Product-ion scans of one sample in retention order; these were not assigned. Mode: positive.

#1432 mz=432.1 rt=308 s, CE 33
mz=295.1 int=20
mz=397.3 int=13
mz=415.2 int=1000

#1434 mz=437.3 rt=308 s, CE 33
mz=209.3 int=65
mz=243.2 int=24
mz=259.1 int=18
mz=303.3 int=1000
mz=304.3 int=209
mz=377.2 int=53
mz=378.1 int=36
mz=407.4 int=120
mz=419.2 int=272
mz=420.1 int=68

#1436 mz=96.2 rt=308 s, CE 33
mz=95.0 int=234
mz=95.9 int=1000

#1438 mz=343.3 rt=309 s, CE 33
mz=175.1 int=13
mz=189.2 int=61
mz=245.2 int=256
mz=246.1 int=43
mz=275.3 int=15
mz=307.3 int=18
mz=311.4 int=20
mz=325.3 int=1000
mz=326.2 int=222

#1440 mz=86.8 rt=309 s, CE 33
mz=68.9 int=5
mz=86.8 int=1000

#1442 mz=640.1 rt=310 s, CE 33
mz=239.1 int=31
mz=253.0 int=76
mz=340.2 int=17
mz=341.0 int=113
mz=354.9 int=111
mz=442.5 int=225
mz=443.1 int=1000
mz=478.3 int=48

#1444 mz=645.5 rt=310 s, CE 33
mz=381.3 int=31
mz=395.3 int=24
mz=483.3 int=1000
mz=484.4 int=223
mz=543.3 int=16

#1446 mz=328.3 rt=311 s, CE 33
mz=137.0 int=30
mz=155.1 int=176
mz=171.1 int=76
mz=172.9 int=174
mz=235.2 int=88
mz=239.3 int=142
mz=257.3 int=149
mz=275.3 int=1000
mz=293.3 int=381
mz=310.3 int=50

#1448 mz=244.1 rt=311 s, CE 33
mz=94.8 int=14
mz=151.2 int=35
mz=153.0 int=153
mz=191.0 int=1000
mz=207.5 int=40
mz=208.1 int=85
mz=209.2 int=68
mz=225.3 int=87
mz=226.0 int=235
mz=227.2 int=43

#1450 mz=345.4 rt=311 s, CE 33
mz=193.2 int=31
mz=219.0 int=46
mz=247.3 int=154
mz=299.1 int=63
mz=303.2 int=66
mz=309.1 int=157
mz=313.4 int=62
mz=326.3 int=105
mz=327.3 int=1000
mz=328.3 int=263

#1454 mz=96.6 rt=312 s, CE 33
mz=55.0 int=5
mz=68.9 int=4
mz=96.8 int=1000

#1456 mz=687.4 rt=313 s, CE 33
mz=227.1 int=18
mz=381.3 int=53
mz=395.3 int=30
mz=483.4 int=1000
mz=484.5 int=190
mz=585.4 int=19
mz=599.4 int=10

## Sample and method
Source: Nicotiana tabacum
This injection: material: leaf; strain: White Burley; method: LC-MS positive ion mode, Thermo LTQ
Dataset: M-CMV infected Nicotiana tabacum
